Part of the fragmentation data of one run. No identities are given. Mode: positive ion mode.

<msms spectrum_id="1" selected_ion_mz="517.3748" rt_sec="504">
<masses>517.370 381.180 309.210 299.248 298.244 297.240 295.226 294.281 294.179 293.244 293.207 293.174 223.200</masses>
<heights>0.37 0.03 0.04 0.03 0.27 1.00 0.08 0.11 0.04 0.18 0.07 0.05 0.05</heights>
</msms>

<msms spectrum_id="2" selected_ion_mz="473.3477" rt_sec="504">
<masses>473.344 471.311 455.345 451.264 409.353 381.656 372.274 371.264 361.292 360.306 355.296 332.187 315.177 263.200 255.178 253.215 253.162 251.193 249.184 246.186 245.187 239.204 225.076 223.205 208.191 195.097 182.187 139.044</masses>
<heights>1.00 0.03 0.04 0.04 0.04 0.03 0.03 0.06 0.03 0.04 0.03 0.03 0.03 0.04 0.05 0.14 0.04 0.06 0.05 0.04 0.13 0.04 0.07 0.15 0.03 0.03 0.03 0.03</heights>
</msms>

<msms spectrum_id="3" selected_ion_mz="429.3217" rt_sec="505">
<masses>429.317 427.239 324.323 319.751 313.186 271.080 245.190 231.173 224.208 223.207 223.109 215.108 210.190 209.190 209.150 209.088 207.175 195.175 153.128 139.034 111.083 61.891</masses>
<heights>1.00 0.03 0.03 0.03 0.03 0.03 0.02 0.03 0.07 0.25 0.04 0.04 0.05 0.10 0.03 0.04 0.05 0.04 0.02 0.04 0.04 0.04</heights>
</msms>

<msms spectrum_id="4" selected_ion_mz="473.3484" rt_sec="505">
<masses>473.344 455.348 370.278 364.786 363.264 346.307 267.192 263.195 262.186 259.187 256.177 255.170 253.213 253.155 251.193 250.204 249.184 249.147 246.193 245.188 239.197 231.174 225.077 223.205 211.141 204.979 179.070 151.072</masses>
<heights>1.00 0.05 0.05 0.08 0.04 0.05 0.08 0.05 0.06 0.05 0.06 0.04 0.11 0.07 0.04 0.05 0.09 0.04 0.06 0.16 0.07 0.05 0.04 0.20 0.05 0.05 0.05 0.05</heights>
</msms>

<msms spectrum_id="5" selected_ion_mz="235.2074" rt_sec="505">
<masses>235.205 233.189 205.199 183.134 179.181 179.109 173.965 165.129 159.120 159.086 151.111 149.093 142.185 139.110 137.099 136.918 135.099 133.066 125.090 123.082 123.043 122.069 121.097 109.064 107.084 103.055 96.919 95.087</masses>
<heights>1.00 0.39 0.10 0.09 0.08 0.16 0.09 0.12 0.07 0.10 0.08 0.10 0.10 0.09 0.08 0.12 0.08 0.12 0.10 0.09 0.13 0.07 0.07 0.13 0.09 0.09 0.11 0.08</heights>
</msms>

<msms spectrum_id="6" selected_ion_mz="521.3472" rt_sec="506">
<masses>521.346 461.127 422.216 410.291 379.293 357.201 339.172 327.232 312.196 303.227 302.145 301.208 301.179 301.139 299.254 298.244 297.238 283.234 278.243 239.202 237.224 223.203 223.130 193.124 182.195 152.072 142.052 111.117</masses>
<heights>0.74 0.07 0.08 0.06 0.09 0.06 0.09 0.07 0.06 0.09 0.10 0.07 0.06 0.42 0.06 0.21 1.00 0.07 0.07 0.08 0.07 0.14 0.07 0.07 0.07 0.07 0.06 0.07</heights>
</msms>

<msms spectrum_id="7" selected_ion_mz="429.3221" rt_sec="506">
<masses>429.318 427.219 382.250 317.127 316.766 312.305 271.143 250.227 245.186 231.177 224.202 223.204 209.193 207.057 171.097 163.022</masses>
<heights>1.00 0.04 0.06 0.05 0.06 0.06 0.04 0.06 0.04 0.05 0.04 0.23 0.10 0.05 0.06 0.05</heights>
</msms>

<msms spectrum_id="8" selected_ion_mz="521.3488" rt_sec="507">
<masses>521.344 498.493 485.362 429.744 393.246 381.188 366.227 342.266 319.285 314.190 311.258 311.196 301.223 301.145 300.255 299.250 299.176 298.241 297.238 294.271 293.240 289.210 263.200 257.193 240.129 239.239 223.210 183.052</masses>
<heights>0.59 0.10 0.04 0.05 0.06 0.11 0.08 0.05 0.04 0.06 0.04 0.04 0.07 0.14 0.05 0.04 0.04 0.26 1.00 0.07 0.04 0.05 0.04 0.06 0.07 0.08 0.09 0.05</heights>
</msms>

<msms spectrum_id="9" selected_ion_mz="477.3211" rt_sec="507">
<masses>477.318 475.805 475.347 475.284 377.186 371.196 370.142 323.743 309.184 297.236 266.237 257.187 255.162 253.211 251.194 245.189 239.203 224.215 157.085 156.071</masses>
<heights>1.00 0.15 0.18 0.15 0.07 0.06 0.08 0.07 0.09 0.10 0.09 0.08 0.09 0.12 0.07 0.08 0.12 0.07 0.07 0.06</heights>
</msms>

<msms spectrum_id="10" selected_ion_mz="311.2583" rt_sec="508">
<masses>311.255 309.387 309.276 309.245 309.204 309.142 295.187 293.175 291.268 291.224 267.206 255.122 247.213 239.120 238.113 237.113 211.150 210.122 209.118 191.106 183.179 181.048 163.110 153.053 125.062 123.117 111.115 111.045</masses>
<heights>1.00 0.05 0.12 0.15 0.06 0.04 0.04 0.07 0.04 0.05 0.04 0.13 0.06 0.04 0.07 0.12 0.04 0.04 0.19 0.08 0.05 0.09 0.06 0.04 0.04 0.04 0.05 0.04</heights>
</msms>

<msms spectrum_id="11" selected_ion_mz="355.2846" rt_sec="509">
<masses>355.282 353.236 353.210 335.170 332.304 331.301 327.174 317.199 316.702 314.297 313.292 312.255 297.240 296.284 242.139 200.127 183.941 182.114 164.106 147.086 123.117 114.076 113.077</masses>
<heights>1.00 0.09 0.05 0.06 0.06 0.13 0.08 0.06 0.08 0.09 0.13 0.09 0.06 0.08 0.08 0.11 0.08 0.23 0.10 0.06 0.13 0.08 0.06</heights>
</msms>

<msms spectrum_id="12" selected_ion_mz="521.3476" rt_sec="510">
<masses>521.343 519.840 475.359 417.798 400.267 391.073 311.256 301.238 301.139 299.201 298.242 297.241 290.222 283.229 281.211 277.292 261.184 254.159 243.140 239.201 235.207 231.102 228.153 226.123 223.208 183.142 97.076 96.067</masses>
<heights>0.42 0.06 0.04 0.04 0.03 0.04 0.06 0.04 0.05 0.05 0.13 1.00 0.04 0.04 0.10 0.04 0.05 0.04 0.05 0.05 0.04 0.05 0.04 0.04 0.04 0.04 0.04 0.04</heights>
</msms>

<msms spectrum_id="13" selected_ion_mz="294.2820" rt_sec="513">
<masses>294.280 292.263 292.233 277.251 276.265 275.257 262.257 252.269 240.135 239.126 238.978 233.186 221.121 219.208 192.171 150.132 140.104 138.089 136.120 127.093 126.091 125.081 124.075 123.105 122.097 109.089 108.082 97.101</masses>
<heights>1.00 0.02 0.02 0.02 0.05 0.02 0.03 0.02 0.02 0.02 0.02 0.02 0.02 0.02 0.01 0.02 0.02 0.02 0.02 0.02 0.08 0.03 0.04 0.02 0.06 0.02 0.04 0.02</heights>
</msms>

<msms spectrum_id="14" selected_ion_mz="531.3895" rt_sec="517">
<masses>531.384 529.330 497.334 416.279 321.244 312.263 311.254 310.275 309.276 309.248 307.267 307.219 303.215 297.237 281.205 279.231 223.207 204.162 195.141 137.111</masses>
<heights>0.46 0.04 0.04 0.09 0.05 0.19 1.00 0.06 0.12 0.07 0.09 0.06 0.07 0.11 0.06 0.08 0.05 0.08 0.07 0.07</heights>
</msms>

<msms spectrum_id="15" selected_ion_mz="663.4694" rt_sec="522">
<masses>663.464 483.367 429.264 389.255 388.246 379.204 377.228 373.269 355.277 341.123 337.110 312.253 311.252 298.238 291.190 216.107</masses>
<heights>1.00 0.05 0.04 0.09 0.45 0.08 0.08 0.05 0.13 0.07 0.05 0.07 0.21 0.04 0.05 0.07</heights>
</msms>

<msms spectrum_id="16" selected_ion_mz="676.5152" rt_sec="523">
<masses>496.395 397.268 390.250 389.247 389.034 388.245 382.336 355.279 337.104 333.162 328.215 313.275 312.256 311.255 309.142 279.089 276.114 275.229 176.106 167.104 133.105 123.117</masses>
<heights>0.04 0.05 0.04 0.34 0.03 1.00 0.03 0.03 0.05 0.05 0.03 0.04 0.03 0.14 0.04 0.04 0.05 0.03 0.04 0.07 0.03 0.04</heights>
</msms>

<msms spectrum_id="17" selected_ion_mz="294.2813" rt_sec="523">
<masses>294.277 292.263 292.230 277.208 275.244 262.259 255.172 242.177 239.196 237.218 237.112 221.116 196.124 182.058 165.127 154.124 153.091 150.130 150.094 149.134 138.128 135.120 126.088 124.076 111.085 109.106 97.103 95.091</masses>
<heights>1.00 0.10 0.05 0.06 0.04 0.04 0.06 0.06 0.05 0.10 0.06 0.08 0.06 0.06 0.04 0.06 0.06 0.05 0.09 0.09 0.04 0.04 0.10 0.05 0.05 0.07 0.05 0.06</heights>
</msms>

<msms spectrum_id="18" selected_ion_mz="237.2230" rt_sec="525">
<masses>237.222 235.205 235.169 223.098 207.116 204.142 183.137 179.103 167.139 163.144 161.139 157.154 155.143 153.130 139.105 137.125 137.095 133.101 127.117 123.085 121.100 112.120 111.082 110.062 109.064 107.092 97.064 95.089</masses>
<heights>1.00 0.40 0.23 0.03 0.03 0.03 0.09 0.03 0.04 0.03 0.03 0.03 0.04 0.03 0.04 0.04 0.06 0.04 0.03 0.03 0.03 0.03 0.05 0.03 0.04 0.02 0.04 0.04</heights>
</msms>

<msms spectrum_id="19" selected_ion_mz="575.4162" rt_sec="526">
<masses>575.413 573.354 413.392 411.316 355.281 346.215 338.097 337.108 321.237 312.267 311.255 301.143 291.230 289.269 284.159 278.144 151.146 107.072</masses>
<heights>1.00 0.04 0.05 0.07 0.09 0.06 0.04 0.08 0.05 0.07 0.34 0.05 0.08 0.07 0.08 0.07 0.06 0.05</heights>
</msms>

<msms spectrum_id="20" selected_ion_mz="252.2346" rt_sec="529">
<masses>252.232 250.222 233.209 230.136 220.209 219.207 218.185 210.221 209.124 206.191 199.000 195.172 192.176 191.179 183.138 166.124 156.150 150.128 147.081 138.088 136.112 134.099 124.076 122.094 121.103 121.086 109.105 108.082</masses>
<heights>1.00 0.38 0.11 0.08 0.15 0.10 0.09 0.21 0.08 0.25 0.08 0.08 0.15 0.09 0.15 0.11 0.09 0.12 0.07 0.10 0.22 0.09 0.19 0.09 0.12 0.08 0.10 0.12</heights>
</msms>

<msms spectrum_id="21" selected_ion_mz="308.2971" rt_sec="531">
<masses>308.296 306.268 293.254 293.173 292.191 291.273 289.273 280.267 275.277 266.185 255.122 252.232 249.218 249.140 237.108 234.224 227.063 217.177 209.115 208.176 196.101 153.057 149.129 139.130 137.133 135.119 110.103 95.091</masses>
<heights>1.00 0.26 0.19 0.23 0.34 0.30 0.20 0.19 0.33 0.25 0.26 0.19 0.17 0.23 0.64 0.25 0.24 0.27 0.59 0.22 0.28 0.17 0.21 0.18 0.20 0.21 0.20 0.24</heights>
</msms>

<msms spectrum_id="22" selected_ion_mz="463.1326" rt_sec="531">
<masses>461.291 373.098 371.104 359.029 357.068 356.072 355.073 301.059 300.063 299.063 298.084 297.084 285.010 284.036 283.037 282.050 281.052 266.996 265.021 227.038 226.042 225.044 224.064 223.065 209.027 207.032 167.052 149.045</masses>
<heights>0.07 0.06 0.25 0.06 0.09 0.09 0.12 0.16 0.31 0.93 0.18 0.26 0.12 0.09 0.12 0.21 0.34 0.07 0.12 0.14 0.09 0.75 0.32 1.00 0.10 0.29 0.10 0.13</heights>
</msms>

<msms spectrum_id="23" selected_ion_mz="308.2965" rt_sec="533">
<masses>308.294 306.253 302.146 295.092 293.241 293.179 291.265 289.260 276.274 267.205 267.145 262.256 261.083 251.273 249.225 237.114 224.201 209.122 207.955 153.053 151.153 138.090 136.113 124.074 121.101 109.099 109.050 108.083</masses>
<heights>1.00 0.11 0.06 0.06 0.08 0.09 0.10 0.07 0.07 0.07 0.05 0.09 0.06 0.06 0.09 0.24 0.08 0.06 0.07 0.05 0.06 0.12 0.04 0.05 0.06 0.05 0.06 0.07</heights>
</msms>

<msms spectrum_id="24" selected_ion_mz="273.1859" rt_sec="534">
<masses>273.184 271.196 271.129 253.249 251.199 248.230 233.189 232.177 231.218 231.172 230.221 229.219 215.107 212.206 202.099 192.150 189.125 189.090 188.083 187.153 177.124 173.132 169.097 159.082 147.078 143.082 109.102 107.084</masses>
<heights>1.00 0.23 0.06 0.05 0.06 0.13 0.06 0.05 0.07 0.13 0.19 0.08 0.05 0.17 0.17 0.08 0.12 0.22 0.13 0.05 0.05 0.05 0.08 0.05 0.12 0.05 0.08 0.05</heights>
</msms>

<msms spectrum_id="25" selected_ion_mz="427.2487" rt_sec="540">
<masses>427.245 411.291 411.242 409.249 393.302 367.186 363.754 338.839 316.126 315.120 301.149 282.225 274.207 259.203 209.150 189.015 187.081 167.106</masses>
<heights>1.00 0.04 0.03 0.03 0.03 0.02 0.03 0.03 0.02 0.10 0.03 0.03 0.03 0.04 0.03 0.10 0.03 0.05</heights>
</msms>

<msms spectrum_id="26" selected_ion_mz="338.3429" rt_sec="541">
<masses>336.326 336.254 319.304 297.319 237.224 225.131 224.129 196.090 195.086 165.085 152.107</masses>
<heights>0.07 1.00 0.05 0.03 0.03 0.11 0.78 0.04 0.09 0.03 0.06</heights>
</msms>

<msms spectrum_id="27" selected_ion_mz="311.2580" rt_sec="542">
<masses>311.258 309.281 309.136 295.265 294.299 294.259 293.279 293.244 277.251 275.267 273.221 255.122 251.235 242.149 238.118 237.231 237.111 227.132 210.121 209.119 191.108 181.120 163.112 161.091 155.146 153.054 151.146 135.042</masses>
<heights>1.00 0.15 0.10 0.07 0.07 0.08 0.20 0.09 0.08 0.09 0.08 0.11 0.06 0.09 0.09 0.08 0.20 0.10 0.11 0.13 0.14 0.07 0.07 0.13 0.09 0.07 0.14 0.08</heights>
</msms>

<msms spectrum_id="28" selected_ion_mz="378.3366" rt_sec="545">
<masses>378.334 376.799 376.316 376.233 366.288 355.152 337.217 189.149 163.113 107.087</masses>
<heights>1.00 0.08 0.05 0.05 0.07 0.05 0.05 0.07 0.05 0.05</heights>
</msms>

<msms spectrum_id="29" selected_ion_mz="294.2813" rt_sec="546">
<masses>294.279 292.267 292.226 289.203 286.235 277.262 276.266 275.196 267.193 239.125 238.224 237.219 221.122 191.013 162.063 161.059 139.147 135.121 133.069 126.092 123.113 122.096 121.107 111.120 109.103 109.085 107.083 90.920</masses>
<heights>1.00 0.14 0.05 0.06 0.06 0.05 0.04 0.06 0.05 0.04 0.15 0.74 0.05 0.06 0.04 0.10 0.06 0.04 0.05 0.11 0.06 0.15 0.06 0.05 0.04 0.06 0.05 0.06</heights>
</msms>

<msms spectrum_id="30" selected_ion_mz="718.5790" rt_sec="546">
<masses>718.571 716.535 716.436 578.553 577.506 555.407 551.510 550.492 549.480 547.476 481.755 405.273 379.177 378.328 365.138 313.264 240.239 237.226 185.072 184.073 123.113</masses>
<heights>0.37 0.09 0.03 0.03 0.14 0.06 0.04 0.14 0.28 0.05 0.05 0.07 0.07 0.09 0.06 0.06 0.04 0.08 0.07 1.00 0.06</heights>
</msms>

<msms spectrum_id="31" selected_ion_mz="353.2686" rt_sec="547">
<masses>353.263 351.257 349.312 338.341 333.281 332.305 331.304 321.319 315.224 314.305 313.292 313.175 287.265 261.228 237.219 211.223 207.141 191.175 177.163 151.149 149.131 149.099 148.975 139.109 112.086 97.063 95.026 93.068</masses>
<heights>0.35 0.06 0.06 1.00 0.06 0.05 0.19 0.12 0.05 0.07 0.11 0.07 0.05 0.05 0.06 0.05 0.04 0.05 0.05 0.09 0.06 0.05 0.06 0.06 0.05 0.04 0.05 0.05</heights>
</msms>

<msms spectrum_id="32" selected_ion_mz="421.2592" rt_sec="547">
<masses>421.258 419.299 418.297 401.216 365.273 357.274 353.259 341.185 311.055 301.735 276.124 184.074 153.053 109.106</masses>
<heights>1.00 0.08 0.05 0.05 0.11 0.08 0.06 0.06 0.07 0.08 0.09 0.06 0.09 0.08</heights>
</msms>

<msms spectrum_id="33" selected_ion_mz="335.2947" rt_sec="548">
<masses>335.290 333.332 333.277 333.240 333.166 321.315 319.302 317.277 316.278 315.768 315.269 313.215 296.173 295.173 279.302 180.105 178.053 165.157 123.120</masses>
<heights>0.37 0.12 0.39 0.15 1.00 0.07 0.12 0.06 0.11 0.10 0.08 0.09 0.09 0.12 0.10 0.10 0.09 0.07 0.07</heights>
</msms>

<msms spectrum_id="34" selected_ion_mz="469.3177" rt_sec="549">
<masses>469.315 467.289 466.366 431.131 350.238 313.264 303.225 293.249 273.211 260.206 259.204 237.225 235.168 231.171 223.204</masses>
<heights>1.00 0.05 0.08 0.08 0.06 0.06 0.05 0.07 0.04 0.09 0.09 0.13 0.05 0.11 0.05</heights>
</msms>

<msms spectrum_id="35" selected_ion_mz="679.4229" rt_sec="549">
<masses>679.419 677.480 676.407 536.850 503.859 490.247 397.280 384.193 365.140 354.272 353.268 349.143 345.226 338.103 337.103 324.190 202.024 98.058</masses>
<heights>1.00 0.11 0.07 0.07 0.07 0.05 0.07 0.04 0.10 0.10 0.20 0.05 0.04 0.05 0.22 0.05 0.07 0.07</heights>
</msms>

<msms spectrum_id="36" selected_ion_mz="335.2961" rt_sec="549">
<masses>333.274 333.244 333.164 321.314 319.302 315.277 302.959 297.323 293.168 287.238 203.182 177.128 154.119 95.082</masses>
<heights>0.49 0.27 1.00 0.13 0.13 0.07 0.13 0.07 0.08 0.12 0.10 0.10 0.11 0.10</heights>
</msms>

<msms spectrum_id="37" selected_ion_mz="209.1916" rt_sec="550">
<masses>209.190 207.171 197.116 194.133 192.179 179.108 167.143 167.115 135.081 126.097 121.105 111.083 105.067</masses>
<heights>1.00 0.11 0.08 0.09 0.05 0.07 0.05 0.07 0.09 0.08 0.12 0.13 0.06</heights>
</msms>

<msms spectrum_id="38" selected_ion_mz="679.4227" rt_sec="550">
<masses>679.416 677.474 676.517 676.417 548.912 429.254 397.259 384.191 374.221 366.136 365.147 353.264 349.271 348.855 348.237 345.252 338.117 337.099 289.139 284.216 268.126 267.118 263.148</masses>
<heights>1.00 0.06 0.05 0.04 0.07 0.10 0.05 0.04 0.06 0.09 0.08 0.11 0.06 0.07 0.04 0.06 0.07 0.06 0.06 0.06 0.06 0.06 0.06</heights>
</msms>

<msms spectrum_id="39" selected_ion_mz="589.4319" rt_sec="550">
<masses>589.430 587.331 453.163 400.732 353.258 351.229 346.277 341.251 339.236 338.308 338.107 337.305 337.265 337.112 327.213 318.181 311.253 309.226 307.243 291.226 284.111 279.090 275.197 259.197 257.114 237.218 233.170</masses>
<heights>1.00 0.07 0.07 0.07 0.06 0.08 0.05 0.05 0.06 0.06 0.05 0.09 0.07 0.14 0.07 0.05 0.18 0.08 0.08 0.07 0.05 0.09 0.05 0.06 0.05 0.06 0.06</heights>
</msms>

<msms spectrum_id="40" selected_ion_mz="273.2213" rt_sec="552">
<masses>273.219 271.196 258.201 257.232 255.217 255.154 243.168 229.120 215.178 204.154 203.142 201.168 201.128 189.093 188.087 175.104 172.134 163.108 161.092 149.101 149.066 148.119 145.098 109.104 80.090 63.978 52.916</masses>
<heights>1.00 0.25 0.06 0.04 0.05 0.04 0.04 0.04 0.04 0.04 0.03 0.05 0.05 0.08 0.10 0.07 0.06 0.08 0.04 0.04 0.06 0.04 0.04 0.04 0.06 0.05 0.07</heights>
</msms>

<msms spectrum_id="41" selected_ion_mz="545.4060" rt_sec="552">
<masses>545.401 543.392 531.267 528.496 415.201 341.179 337.111 323.180 310.195 297.236 296.302 295.189 294.278 293.243 293.218 292.225 291.235 289.216 282.276 281.167 274.221 273.218 265.247 263.232 251.245 165.161 137.134 135.116</masses>
<heights>1.00 0.04 0.06 0.04 0.05 0.04 0.04 0.05 0.05 0.12 0.05 0.05 0.08 0.09 0.08 0.05 0.06 0.09 0.05 0.06 0.04 0.07 0.04 0.04 0.06 0.06 0.05 0.04</heights>
</msms>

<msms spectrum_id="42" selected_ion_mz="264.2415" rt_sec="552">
<masses>264.240 262.250 262.221 219.173 207.185 206.193 205.189 193.153 187.073 179.142 165.124 155.111 153.128 151.112 149.096 148.125 147.112 137.127 137.094 126.090 125.095 123.114 123.080 109.097 108.081 99.051 95.087 93.072</masses>
<heights>1.00 0.20 0.38 0.25 0.17 0.19 0.17 0.22 0.16 0.61 0.42 0.69 0.34 0.24 0.29 0.19 0.22 0.23 0.25 0.20 0.38 0.24 0.28 0.25 0.23 0.18 0.15 0.17</heights>
</msms>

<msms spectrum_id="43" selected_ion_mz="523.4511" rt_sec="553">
<masses>521.415 521.315 349.687 317.177 291.227 289.213 285.226 277.207 277.177 275.223 274.221 274.125 273.219 273.154 272.206 271.203 264.125 259.207 245.177 245.110 223.089 159.117 149.131 137.130 134.091</masses>
<heights>0.06 0.05 0.04 0.07 0.09 0.07 0.06 0.03 0.03 0.05 0.23 0.04 1.00 0.04 0.14 0.16 0.04 0.03 0.03 0.04 0.05 0.05 0.03 0.04 0.04</heights>
</msms>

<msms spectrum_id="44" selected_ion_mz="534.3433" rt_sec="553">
<masses>534.343 532.397 517.374 495.291 309.278 301.149 298.247 297.225 291.221 289.214 287.233 286.221 285.219 285.179 283.283 283.204 282.275 274.226 273.219 271.200 267.231 259.200 253.245 252.240 251.237 223.203 195.176 167.079</masses>
<heights>0.06 0.07 0.05 0.04 0.06 0.04 0.04 0.06 0.05 0.04 0.06 0.06 0.23 0.04 0.04 0.12 0.10 0.05 0.33 0.05 0.06 0.08 0.12 0.17 1.00 0.04 0.05 0.04</heights>
</msms>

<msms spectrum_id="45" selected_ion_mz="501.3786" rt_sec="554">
<masses>501.377 499.318 425.292 392.199 387.263 311.202 273.221 267.231 261.217 253.215 253.145 252.237 251.237 251.195 250.224 249.222 249.179 236.130 233.223 231.178 223.101 195.172 181.161 181.123 155.101 151.078 149.059 142.997</masses>
<heights>1.00 0.04 0.04 0.04 0.05 0.04 0.06 0.08 0.04 0.09 0.04 0.12 0.38 0.10 0.04 0.11 0.05 0.09 0.05 0.08 0.06 0.04 0.05 0.04 0.05 0.05 0.05 0.06</heights>
</msms>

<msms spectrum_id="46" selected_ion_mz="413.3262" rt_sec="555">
<masses>413.322 393.249 371.290 283.191 273.026 227.127 177.125 172.072 171.067 153.094 153.054 152.036 130.168</masses>
<heights>1.00 0.05 0.07 0.10 0.10 0.22 0.08 0.13 0.07 0.08 0.25 0.08 0.08</heights>
</msms>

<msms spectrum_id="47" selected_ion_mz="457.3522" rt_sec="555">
<masses>457.350 455.308 325.246 251.235 223.207 206.101 181.158</masses>
<heights>1.00 0.06 0.05 0.07 0.07 0.05 0.06</heights>
</msms>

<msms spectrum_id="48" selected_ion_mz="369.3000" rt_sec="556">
<masses>369.298 367.259 367.140 345.941 328.224 273.218 224.180 190.170 189.080 123.079</masses>
<heights>1.00 0.17 0.05 0.06 0.06 0.05 0.08 0.07 0.06 0.06</heights>
</msms>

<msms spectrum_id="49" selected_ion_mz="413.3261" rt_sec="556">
<masses>413.322 411.252 411.199 404.834 404.331 395.328 374.298 347.283 288.216 285.191 279.721 251.244 227.150 227.127 190.066 171.068 153.054</masses>
<heights>1.00 0.08 0.07 0.04 0.06 0.10 0.06 0.05 0.05 0.05 0.06 0.04 0.06 0.10 0.09 0.08 0.14</heights>
</msms>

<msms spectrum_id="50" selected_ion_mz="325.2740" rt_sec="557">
<masses>325.270 323.310 323.254 323.198 322.322 305.285 305.235 285.281 285.225 277.214 267.235 263.239 219.210 195.142 165.128 161.127 151.153 126.092 125.140 95.088</masses>
<heights>1.00 0.07 0.08 0.09 0.07 0.10 0.06 0.10 0.09 0.05 0.05 0.06 0.07 0.07 0.05 0.05 0.10 0.07 0.07 0.07</heights>
</msms>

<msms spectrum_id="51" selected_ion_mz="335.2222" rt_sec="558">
<masses>335.219 333.270 333.238 333.168 329.149 319.303 317.282 311.208 293.168 289.246 277.216 274.221 273.216 252.239 224.091 223.094 220.214 189.160 175.071 171.105 169.034 168.027 157.104 149.022 124.081 121.102 107.086 104.132</masses>
<heights>1.00 0.04 0.04 0.16 0.03 0.02 0.03 0.03 0.04 0.02 0.02 0.02 0.02 0.03 0.02 0.04 0.03 0.02 0.02 0.03 0.02 0.09 0.03 0.04 0.03 0.02 0.02 0.02</heights>
</msms>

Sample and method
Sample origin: Cyanobacteria
Mass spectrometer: maXis
Preparation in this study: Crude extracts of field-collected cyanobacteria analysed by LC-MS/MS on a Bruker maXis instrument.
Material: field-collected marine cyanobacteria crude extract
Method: maXis LC-MS/MS
Title: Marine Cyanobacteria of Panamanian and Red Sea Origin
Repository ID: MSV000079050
